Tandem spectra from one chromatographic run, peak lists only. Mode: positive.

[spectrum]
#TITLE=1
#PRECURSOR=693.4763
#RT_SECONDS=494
Ion m/z,Abund
109.1142,614
117.0675,565
184.0728,789
187.0746,438
293.1663,429
337.1039,721
359.2092,633
361.2891,555
371.1839,429
371.2250,468
375.2592,624
380.1433,604
387.2450,487
400.2867,624
410.1501,390
411.2484,380
431.2715,604
475.1599,555
485.3080,458
506.3325,624
524.9496,555
579.8555,614
624.8967,429
644.4368,468
676.7893,614
693.4726,9999

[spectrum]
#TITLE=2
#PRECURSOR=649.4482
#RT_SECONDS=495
Ion m/z,Abund
127.0340,398
184.0712,996
244.7374,385
250.1747,398
275.2033,385
287.1368,359
333.1734,378
333.2361,378
334.1755,299
337.1041,2032
337.2019,292
338.1130,763
341.2060,478
352.1226,279
361.2722,292
365.1432,285
431.1767,405
549.1541,418
587.3378,292
615.3572,564
629.4148,299
631.4368,312
632.7004,445
646.3670,299
646.4029,471
646.5054,266
649.4501,9999

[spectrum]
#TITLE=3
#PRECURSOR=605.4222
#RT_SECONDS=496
Ion m/z,Abund
104.1082,329
135.1324,329
155.0772,295
175.1178,346
181.9972,334
184.0729,1094
224.1394,368
261.2221,425
287.2811,323
305.1800,300
309.2744,306
311.2515,521
325.1952,340
335.1736,703
338.1128,300
343.7262,334
349.1745,340
355.2214,385
357.2284,431
365.1241,346
375.2487,539
385.2567,329
443.8058,357
489.2173,295
530.3544,323
584.9338,363
588.3635,368
605.4236,9999

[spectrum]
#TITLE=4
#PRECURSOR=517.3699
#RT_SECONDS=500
Ion m/z,Abund
111.0655,267
140.0900,312
191.0616,240
195.2063,249
223.2069,864
232.1386,263
233.1134,214
239.1991,289
292.2610,374
293.1704,285
293.2085,619
293.2453,1006
294.2784,610
295.2309,418
297.2405,9999
298.2451,1731
307.1879,267
309.2799,516
325.2508,271
338.1996,285
338.2419,222
342.7095,298
372.3009,258
392.6762,267
405.3166,285
411.2761,289
515.2861,289
517.3701,8905

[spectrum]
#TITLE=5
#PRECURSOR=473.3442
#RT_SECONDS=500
Ion m/z,Abund
133.1034,370
179.0702,273
184.0731,414
194.1133,308
223.2063,757
239.2026,365
245.1841,1100
249.1508,317
249.1820,806
250.1882,598
251.1666,269
251.1992,731
252.2019,330
253.1608,563
253.2120,387
255.1844,511
263.2010,282
264.2007,370
285.2815,396
295.2137,290
330.2012,269
361.2746,365
362.2870,467
455.3238,282
457.3143,356
463.3393,334
471.3032,290
473.3454,9999

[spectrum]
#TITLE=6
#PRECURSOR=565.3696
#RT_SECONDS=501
Ion m/z,Abund
137.1047,767
142.0603,499
184.0731,536
213.2146,755
294.2838,1157
297.2403,1583
298.2443,950
309.2809,621
327.1653,695
337.1023,755
340.1933,670
341.2040,1120
343.2715,499
345.2473,1291
353.2776,621
367.7712,865
410.7737,682
442.6630,695
443.7725,731
456.3354,560
458.8935,731
461.2514,572
524.4174,792
562.4001,585
562.8787,658
563.3138,536
563.3978,853
565.3686,9999

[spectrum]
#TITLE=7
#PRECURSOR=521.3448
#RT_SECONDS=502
Ion m/z,Abund
119.0880,539
125.0033,576
180.1449,558
183.1443,746
184.0726,633
195.1077,643
210.1980,510
219.8955,576
223.2066,1379
225.1614,558
239.2009,832
245.1839,718
266.2276,558
267.1909,652
297.2393,9999
298.2421,3354
299.1655,737
300.1932,539
301.1412,1267
301.1743,643
302.2124,879
311.2485,992
317.1741,539
482.2898,576
515.8754,595
519.2796,624
519.3426,614
521.3446,7729

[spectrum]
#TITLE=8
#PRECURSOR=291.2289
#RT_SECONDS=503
Ion m/z,Abund
107.0794,2478
122.0952,2350
124.0790,2093
126.0896,3291
135.1191,1837
136.1119,3076
140.1088,2264
147.1173,3161
173.1313,2179
210.1816,2435
213.2200,2435
223.2083,2221
252.2642,2949
262.2495,2820
266.1692,2435
266.2486,1880
268.1733,2522
274.1989,2563
275.1995,1837
275.2418,2093
275.3053,2778
276.2682,2522
289.1319,3462
289.1699,3205
289.2119,2093
289.2519,1837
289.6842,2435
291.2310,9999

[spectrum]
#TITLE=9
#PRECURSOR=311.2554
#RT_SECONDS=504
Ion m/z,Abund
109.1033,656
121.9305,645
133.0732,768
136.8833,634
153.0583,667
167.1051,612
181.1192,456
191.1039,467
209.1138,2047
210.1342,667
230.1032,634
237.1138,3759
238.1170,456
248.1840,723
251.2404,868
255.1197,1490
265.1734,500
291.2354,489
291.2712,567
293.1797,956
293.2479,478
309.1227,445
309.2031,1201
309.2400,868
309.2741,2815
311.2550,9999

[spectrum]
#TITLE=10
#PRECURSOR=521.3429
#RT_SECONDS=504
Ion m/z,Abund
163.0801,424
164.9291,424
171.0635,416
184.0785,416
209.1938,504
223.2044,1154
231.1483,438
232.1744,467
235.1665,467
239.1983,402
249.2661,460
296.2300,628
297.2405,9999
298.1431,438
298.2422,2798
299.2421,380
302.1374,467
303.2286,380
311.2508,687
363.2647,467
386.3208,650
403.8115,467
417.2592,402
479.3152,416
489.3268,416
502.4245,752
509.9884,416
521.3428,5829

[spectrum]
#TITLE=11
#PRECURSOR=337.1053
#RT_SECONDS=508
Ion m/z,Abund
135.1185,421
158.1055,522
237.1785,558
293.1856,421
294.1846,403
297.3339,632
299.2276,384
303.2670,394
304.1454,531
310.1053,531
317.2436,421
318.7770,522
319.2964,549
320.2859,815
321.2802,430
329.2441,540
335.1864,723
335.2159,732
335.2639,558
335.2973,769
337.1051,9999

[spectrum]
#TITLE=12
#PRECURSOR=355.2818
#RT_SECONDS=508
Ion m/z,Abund
147.1249,646
155.1090,802
178.1595,1739
182.1204,396
188.0786,604
208.1773,646
239.2014,542
259.1115,604
296.2849,469
305.7430,740
313.2932,833
315.1806,927
315.2397,406
331.3023,1979
332.3030,1208
335.3021,469
338.3362,542
353.2078,583
353.2416,479
353.2791,469
355.2822,9999

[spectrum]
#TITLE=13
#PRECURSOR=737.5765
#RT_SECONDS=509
Ion m/z,Abund
96.9252,871
135.1272,1016
184.0741,9999
185.0796,755
290.2524,638
311.2541,1016
337.1060,1626
345.2422,755
363.2239,1147
425.2053,1582
439.2740,1175
441.3083,856
442.3450,1291
447.2524,1016
451.2274,595
455.3041,580
463.2141,1219
463.2773,609
469.3519,856
515.2659,580
517.2305,653
535.3065,696
584.0206,929
706.4185,580
725.7732,856
734.4731,958
735.3598,580
737.5845,3789

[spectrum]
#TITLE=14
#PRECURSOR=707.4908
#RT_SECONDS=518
Ion m/z,Abund
125.0001,1044
137.1325,843
184.0739,2035
312.2549,629
313.2563,616
337.0971,910
337.2307,763
347.2486,549
354.3334,950
379.2614,602
383.2247,643
389.2389,763
391.1599,763
393.2395,923
401.2278,1205
419.2136,749
421.2354,817
425.2933,509
434.2173,830
443.2567,522
503.3547,1098
659.3995,830
674.4647,536
701.0695,629
707.4877,9999

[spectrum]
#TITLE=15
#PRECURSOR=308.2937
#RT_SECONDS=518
Ion m/z,Abund
107.0700,2018
123.1156,1777
125.0979,3193
149.0237,3674
168.1417,1326
180.1238,1958
181.0458,1777
185.1308,1747
191.1511,1867
208.1319,1535
209.1187,4096
217.1942,1445
237.1123,3825
245.1576,1806
248.2359,1326
255.1214,3464
275.1835,1716
275.2198,1716
287.6909,1806
292.2825,1355
306.2494,1988
306.2824,5180
308.2953,9999

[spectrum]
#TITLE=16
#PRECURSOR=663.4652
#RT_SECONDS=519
Ion m/z,Abund
71.0130,823
95.0828,655
122.0999,823
124.1079,837
157.0979,725
184.0742,6542
185.0675,655
276.1198,1213
300.2352,1018
311.2568,586
312.2680,753
332.2341,544
333.1738,1450
337.1004,530
339.2471,641
344.3547,865
349.1738,906
355.2803,711
388.2470,2203
389.2541,530
391.2718,614
439.3133,837
660.4579,948
660.5189,823
661.4520,544
661.7109,600
663.4620,9999

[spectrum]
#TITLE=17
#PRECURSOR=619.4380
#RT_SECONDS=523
Ion m/z,Abund
124.9976,732
129.0635,693
149.0756,821
149.0926,796
175.1093,1117
176.1715,732
184.0742,1348
194.1989,809
277.1104,796
293.1102,757
311.2559,9999
312.2631,1899
321.1674,783
330.2426,1194
333.1670,5829
333.2772,603
334.1119,796
334.1680,1284
334.2845,616
337.1027,616
355.2779,873
356.2905,950
411.2315,757
560.2990,655
609.3928,886
616.4894,745
617.2713,847
619.4367,4274

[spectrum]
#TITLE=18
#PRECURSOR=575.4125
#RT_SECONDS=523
Ion m/z,Abund
93.0679,561
107.0695,338
119.0882,587
125.1381,418
131.0895,561
163.1095,659
184.0738,543
237.1117,392
237.2202,703
289.2768,729
290.1675,365
298.2490,454
307.0204,561
311.2552,5336
312.2650,587
313.2661,632
317.2265,365
319.1765,551
359.2114,534
400.1160,525
405.1912,365
424.2384,551
516.3439,373
546.3942,507
565.3002,463
573.3593,676
575.4106,9999

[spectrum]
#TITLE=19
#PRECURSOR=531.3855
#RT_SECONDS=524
Ion m/z,Abund
166.1987,394
184.0711,666
218.1887,368
223.2035,511
237.2172,491
239.2068,297
249.2173,265
269.1850,330
279.2200,381
297.2425,284
298.6830,401
309.2039,291
309.2765,246
311.2552,2042
312.2601,1131
328.1707,259
355.2362,304
420.8371,375
427.2997,375
440.2851,465
464.2427,401
493.6662,394
506.8414,368
529.3684,330
529.4359,259
531.3868,9999

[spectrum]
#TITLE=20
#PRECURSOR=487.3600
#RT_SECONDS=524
Ion m/z,Abund
111.0822,796
141.0708,759
157.1292,821
184.0791,572
208.1703,560
209.1461,560
210.1820,1766
223.1025,572
223.2084,1008
237.2176,473
249.2142,572
259.1911,659
263.1919,485
266.2249,709
273.8459,734
277.2152,560
311.2572,784
335.2156,597
337.2141,809
369.2447,1182
454.3289,560
455.3216,858
479.6796,796
484.2875,547
484.3728,572
485.1081,1592
485.2621,647
487.3601,9999

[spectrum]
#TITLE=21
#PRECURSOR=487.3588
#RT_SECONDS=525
Ion m/z,Abund
167.1770,486
204.1151,391
226.0522,351
227.1448,375
237.2215,375
251.0154,478
251.1981,327
253.2183,383
265.1518,742
267.1507,478
267.2274,502
277.2205,423
278.2437,359
301.1426,383
306.1995,542
372.1696,335
461.2732,303
471.2968,454
478.6609,486
481.3144,526
485.1100,1443
485.2802,335
485.3293,383
485.3879,518
487.3591,9999

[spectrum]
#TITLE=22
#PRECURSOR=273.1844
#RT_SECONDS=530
Ion m/z,Abund
95.0838,515
125.1358,669
131.0865,680
133.0974,548
135.0457,438
148.0809,515
151.1473,460
159.0810,548
173.1030,559
189.0888,1996
202.0994,1677
204.1119,428
211.1528,471
211.2133,515
212.2095,614
215.1728,976
229.2191,647
230.2216,1404
233.1911,800
248.2389,570
253.2041,669
253.2520,537
271.1970,2379
271.2837,482
273.1853,9999

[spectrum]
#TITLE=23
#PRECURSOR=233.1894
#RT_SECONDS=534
Ion m/z,Abund
109.1060,5302
111.0805,4609
119.0187,5131
121.9790,5219
123.0802,3564
133.0990,3913
140.1251,5043
149.0923,4087
159.1137,3825
164.1309,5390
179.1041,4956
181.0780,5390
191.1408,4609
217.1601,3825
217.2004,4956
231.1516,9218
231.1823,3564
233.1868,9999

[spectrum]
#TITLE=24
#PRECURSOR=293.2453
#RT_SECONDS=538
Ion m/z,Abund
64.9585,762
107.0843,471
109.1042,1088
111.0802,2208
111.1194,538
122.0604,695
125.0959,942
126.0918,1144
133.0690,706
147.1201,729
161.0601,863
179.0663,460
179.1059,1233
181.1604,718
195.1133,807
211.8491,650
221.1181,841
237.0912,516
237.2226,9999
253.2542,426
267.2026,841
278.2673,807
291.2283,2971
293.2488,1559

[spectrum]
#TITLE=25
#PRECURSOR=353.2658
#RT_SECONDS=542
Ion m/z,Abund
67.0166,571
91.0559,403
107.0866,412
114.0924,689
115.0578,479
149.1286,655
173.1359,395
176.0131,496
184.1698,445
222.1844,513
284.2237,563
295.2860,428
296.2899,571
303.3106,403
313.2897,664
314.2937,630
315.3099,521
319.2278,479
321.3168,1992
331.2996,2202
332.3062,849
334.3008,504
338.3409,9999
349.3112,563
350.3003,428
351.2213,571
351.2684,756
353.2671,2529

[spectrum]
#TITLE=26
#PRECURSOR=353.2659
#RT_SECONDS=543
Ion m/z,Abund
109.1185,717
131.0835,471
226.2225,393
240.2268,481
295.2774,1012
303.2757,373
303.3063,1277
313.2864,717
313.3179,560
314.1613,589
314.2984,786
321.3131,2259
331.3026,3281
332.3025,648
334.2856,727
335.2891,393
338.3421,9999
339.3445,648
351.3376,796
353.2682,2593

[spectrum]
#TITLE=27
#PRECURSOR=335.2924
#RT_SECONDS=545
Ion m/z,Abund
100.1091,1299
107.0714,1277
121.1064,1255
149.1312,974
181.1136,1039
195.1783,1299
234.1547,1321
237.2203,2057
249.1660,1385
263.2332,974
277.2180,1082
293.1722,1299
295.1692,1082
315.2327,1645
319.2748,1817
321.3027,2315
327.1793,1299
333.1674,9999
333.2408,3376
333.2740,2402
333.3402,1039
335.2920,6386

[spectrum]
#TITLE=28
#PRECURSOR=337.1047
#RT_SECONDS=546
Ion m/z,Abund
107.0891,499
112.0885,558
121.1033,1017
123.1196,479
135.1133,431
146.0966,597
161.0991,509
177.1628,724
191.1421,518
194.0982,489
195.1479,734
195.1702,626
210.1850,558
220.1768,568
273.2581,538
293.1723,793
297.2242,381
317.2023,577
317.2804,929
319.3055,842
335.1788,773
335.2144,704
335.2615,499
335.2942,1839
337.1053,9999

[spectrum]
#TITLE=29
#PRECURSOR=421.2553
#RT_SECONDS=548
Ion m/z,Abund
109.0978,1164
154.0647,639
157.1004,668
171.1332,1307
184.0689,682
221.0522,611
230.1948,724
231.1977,582
242.1939,540
244.2026,724
291.2294,724
296.1863,852
351.7295,966
414.8088,867
418.2988,710
418.3793,696
419.1440,582
419.2251,867
419.2785,1008
421.2559,9999

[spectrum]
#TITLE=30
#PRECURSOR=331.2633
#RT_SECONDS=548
Ion m/z,Abund
139.0798,2671
145.0721,3349
149.0609,6596
239.2393,5756
240.2402,2198
243.1319,2983
257.2502,2827
269.2429,2146
273.2177,2042
289.2137,5654
291.2281,2512
295.1652,2512
313.2737,2566
315.2704,3925
329.2173,4292
329.2461,6650
331.2597,9999

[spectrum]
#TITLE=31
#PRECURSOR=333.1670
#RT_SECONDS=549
Ion m/z,Abund
123.0888,373
126.1300,598
149.0611,1092
150.0606,598
151.1149,667
165.1188,338
180.1906,615
204.1423,529
221.1096,364
239.2386,364
273.2177,1040
274.2209,355
290.2156,1213
311.2163,511
315.2196,373
315.2710,329
317.2824,399
331.2229,4272
331.2550,1117
331.2983,529
333.1675,9999

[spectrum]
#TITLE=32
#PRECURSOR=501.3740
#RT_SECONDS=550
Ion m/z,Abund
79.9225,596
111.0791,461
121.1054,586
126.0527,461
155.1071,509
161.1028,547
163.0676,567
184.0731,720
193.1960,961
223.2056,547
237.2177,663
239.1960,490
243.9882,557
249.2161,1412
250.2325,490
251.2378,9999
252.2398,2142
253.2098,817
253.2439,1278
267.2358,538
285.2723,519
289.2128,835
290.1486,567
345.7607,586
414.2415,557
485.3542,653
498.3611,711
501.3748,7885

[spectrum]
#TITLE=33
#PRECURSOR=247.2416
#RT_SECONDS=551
Ion m/z,Abund
103.0759,4926
103.1162,4780
105.0704,6323
107.0849,4631
109.0636,3603
119.0870,3381
123.0807,9999
137.1375,3676
149.1302,3015
151.1092,3088
161.1306,4338
165.1246,3676
169.1602,4265
175.1551,5000
193.1927,3308
231.2200,3088
245.1915,4926

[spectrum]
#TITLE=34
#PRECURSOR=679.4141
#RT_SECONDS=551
Ion m/z,Abund
123.1106,592
153.0559,449
165.0929,602
184.0742,3613
194.9117,602
195.1811,592
199.1185,602
203.1064,602
259.2041,939
297.1931,582
311.2960,459
313.2756,602
325.1213,633
337.1008,816
338.1006,928
390.3070,898
414.2724,724
421.2570,735
473.3671,684
496.4120,582
549.0005,602
549.2847,684
588.8796,612
654.3892,582
672.9026,480
676.5240,724
677.4606,602
679.4191,9999

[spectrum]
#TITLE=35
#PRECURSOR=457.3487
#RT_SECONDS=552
Ion m/z,Abund
125.0037,668
149.0647,721
156.0847,668
163.1170,747
184.0745,1140
205.1228,668
209.1915,1153
210.1879,826
213.1304,799
223.0909,668
223.2009,603
251.2349,1691
263.2101,1140
272.1668,747
280.2620,655
281.2440,642
282.2246,983
301.1422,799
350.2071,786
377.1708,799
384.7284,747
409.2015,773
443.2782,917
447.8119,747
455.2170,931
455.3019,1035
455.4009,1232
457.3499,9999

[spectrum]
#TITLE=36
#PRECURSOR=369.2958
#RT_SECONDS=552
Ion m/z,Abund
106.0839,878
161.1334,581
182.0938,761
184.0750,1161
268.2654,671
325.7677,697
327.2289,1187
328.2602,671
337.3150,774
349.2157,503
351.2856,787
360.7938,568
367.1421,516
367.2192,658
369.2968,9999

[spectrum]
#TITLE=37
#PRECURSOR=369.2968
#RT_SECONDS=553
Ion m/z,Abund
109.1009,649
122.0563,1328
171.1146,563
184.0736,1212
255.1792,1154
271.1539,880
284.1415,548
287.2326,837
331.2646,635
351.2950,649
360.7832,823
367.2248,592
367.2722,563
369.2973,9999

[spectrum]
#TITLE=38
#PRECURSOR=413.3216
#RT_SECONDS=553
Ion m/z,Abund
102.0588,861
109.1081,747
119.0839,772
124.9988,886
145.1031,1000
153.0635,873
168.0551,898
169.1007,1367
172.0607,1076
184.0727,1050
189.1630,1012
214.1042,785
261.1901,785
271.2232,759
284.1823,810
285.1970,898
288.3291,759
340.1114,759
381.3082,1050
392.3491,1127
395.2815,1012
395.3171,975
395.7878,772
399.3197,810
404.3220,1240
405.3165,1189
411.1646,898
413.3235,9999

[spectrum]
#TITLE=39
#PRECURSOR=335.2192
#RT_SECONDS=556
Ion m/z,Abund
107.0879,679
111.1145,616
123.1217,690
126.0937,520
137.0953,616
139.1421,414
149.0938,499
150.0709,658
159.8180,754
168.0318,1401
208.1732,1146
223.0966,1359
233.1814,456
266.2514,414
272.1469,637
277.2124,467
291.2320,435
295.2020,467
301.2145,648
333.1664,4628
333.2434,1178
333.2727,1040
335.2192,9999

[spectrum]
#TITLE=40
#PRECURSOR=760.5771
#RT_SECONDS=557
Ion m/z,Abund
126.0549,708
163.0727,708
173.0625,756
184.0744,9999
204.0968,720
252.1920,696
282.1754,768
282.2790,996
287.2155,696
290.2468,1177
313.2734,624
333.1699,636
369.1406,1056
370.3072,720
394.2775,720
409.3058,684
413.2649,708
417.1609,948
421.2659,684
577.5111,816
578.5160,744
613.0064,684
644.6071,924
658.4706,732
689.9533,684
758.4614,780
758.5817,864
760.5814,3818

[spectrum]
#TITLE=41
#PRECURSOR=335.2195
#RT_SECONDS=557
Ion m/z,Abund
110.1117,500
123.1172,715
137.0650,500
149.0228,715
168.0306,690
203.0497,500
223.0977,379
225.0930,388
244.7592,517
274.2212,414
277.2075,448
315.2322,586
317.1789,379
317.2774,491
320.3006,646
333.1664,3784
333.2810,931
335.2190,9999

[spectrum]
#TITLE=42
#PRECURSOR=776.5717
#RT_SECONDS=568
Ion m/z,Abund
125.0025,275
150.0362,341
150.0669,527
168.0784,2549
184.0741,9999
185.0761,1011
191.1694,317
232.1383,359
304.1935,359
313.2661,293
337.1077,580
397.1020,383
430.2923,305
465.2542,395
494.3527,263
523.4772,670
554.3440,449
589.5510,341
591.5724,1251
591.6841,365
592.5733,616
616.5170,341
759.9149,287
773.5377,269
773.5894,443
774.4559,413
774.5634,341
774.6243,365

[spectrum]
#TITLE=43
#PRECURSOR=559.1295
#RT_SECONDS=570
Ion m/z,Abund
137.1024,644
149.1326,486
184.0776,1538
210.1936,644
225.0480,893
226.0640,781
245.1952,746
260.1593,656
261.1230,464
267.0002,520
281.0518,509
297.0801,837
300.0608,498
301.0525,644
320.2615,554
339.2824,498
358.0710,486
371.0947,486
372.0983,1188
373.0992,1210
375.0977,475
423.3337,679
501.2024,644
527.4548,1075
557.3388,543
557.4296,588
557.4747,668
559.1288,9999

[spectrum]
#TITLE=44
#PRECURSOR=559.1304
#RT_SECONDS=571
Ion m/z,Abund
133.0984,282
184.0733,802
203.1831,292
208.0320,326
225.0488,588
225.0903,486
226.0452,423
227.0387,666
233.1214,301
268.9944,452
281.0579,335
283.0422,379
286.0138,326
287.0100,559
294.2009,296
299.0671,345
300.0640,486
355.0699,355
357.0691,749
358.0696,481
371.1040,705
373.0984,1297
375.0944,442
377.2636,292
501.1936,370
541.3652,296
556.4006,403
559.1317,9999

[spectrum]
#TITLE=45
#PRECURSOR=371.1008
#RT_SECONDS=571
Ion m/z,Abund
167.0512,534
169.0389,558
184.0719,818
265.0233,676
266.9979,1601
267.9975,1222
268.9850,1269
269.9843,830
273.1764,534
281.0487,2313
282.0578,901
285.0104,5053
286.0127,1233
287.0109,1115
299.0631,866
299.0931,1365
303.0201,534
333.2147,676
351.2840,510
352.2964,842
353.2644,546
355.0710,9999
355.2996,1305
356.0694,3986
357.0707,2444
368.2629,830
369.2258,641
369.2957,1697

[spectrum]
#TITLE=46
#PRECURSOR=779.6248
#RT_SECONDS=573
Ion m/z,Abund
109.1020,228
126.0543,231
150.0660,250
168.0783,1933
169.0818,222
184.0742,9999
185.0767,367
186.0740,222
591.5713,300
776.5606,297
777.6319,330
779.6224,1637

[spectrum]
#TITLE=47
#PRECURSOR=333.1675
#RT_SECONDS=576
Ion m/z,Abund
107.0673,699
107.0856,515
145.0996,638
149.0578,1263
167.1487,760
173.0953,564
191.1076,528
205.0754,773
246.1489,724
257.2492,822
273.2225,491
274.1981,883
274.2325,638
287.2404,552
303.2313,2147
331.1825,1448
331.2206,1521
331.2654,1227
333.1656,9999

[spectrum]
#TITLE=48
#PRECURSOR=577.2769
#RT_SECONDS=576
Ion m/z,Abund
105.0723,652
184.0723,1293
185.0578,718
203.0739,608
245.0798,773
265.2725,519
267.2382,641
311.2555,1271
317.1329,530
337.1064,630
365.2634,773
373.1997,906
380.2063,541
403.2808,674
429.8152,641
439.9428,652
447.1478,740
487.3191,740
521.2119,1900
522.2058,519
536.3205,630
561.3723,575
562.3755,1050
568.7463,641
574.4427,829
575.4543,1514
575.5266,619
577.2737,9999

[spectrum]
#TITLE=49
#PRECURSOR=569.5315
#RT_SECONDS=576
Ion m/z,Abund
98.0543,687
137.0418,665
149.0232,552
159.0683,653
166.0705,721
184.0715,1418
203.0710,890
216.1825,518
262.1150,586
266.2555,496
282.2811,619
296.2910,766
307.2678,766
313.2973,901
317.2563,529
390.2913,980
391.2743,845
481.2249,665
526.3817,676
552.5154,833
563.3145,665
566.4340,608
566.5103,1194
567.3027,799
567.3394,845
567.4071,732
567.4901,574
569.5322,9999

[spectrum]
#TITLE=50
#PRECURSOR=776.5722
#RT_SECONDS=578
Ion m/z,Abund
61.9406,303
104.1093,565
124.9991,246
150.0732,267
168.0781,2649
169.0804,732
179.1506,225
179.1774,298
184.0735,9999
185.0769,523
221.1841,324
260.1109,356
311.2974,220
327.2785,225
335.1650,235
340.2425,230
352.2474,487
371.2900,241
390.3372,251
463.2932,309
477.4950,314
480.2692,293
493.2681,356
590.5518,324
591.5646,801
592.5594,309
774.5703,738
774.6255,377

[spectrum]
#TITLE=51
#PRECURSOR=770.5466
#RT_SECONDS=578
Ion m/z,Abund
94.0682,677
124.0790,624
125.0003,559
145.1125,699
148.0863,624
184.0737,9999
184.1173,613
185.0767,559
193.1590,613
273.2502,710
286.2220,785
304.2257,860
333.1632,548
367.3284,645
450.3738,710
547.0540,645
589.5488,1161
590.4780,860
591.4805,892
591.5878,839
608.4874,892
715.4394,634
752.5273,1086
753.5394,763
754.5555,613
767.6376,666
768.5054,581
768.5877,1946

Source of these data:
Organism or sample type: Tunicata
Acquired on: Bruker Maxis qTOF
Preparation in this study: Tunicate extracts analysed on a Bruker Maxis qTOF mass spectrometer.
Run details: method: Bruker Maxis qTOF; setting: South Africa marine collection; material: tunicate extract
Dataset: South African Tunicate Collection
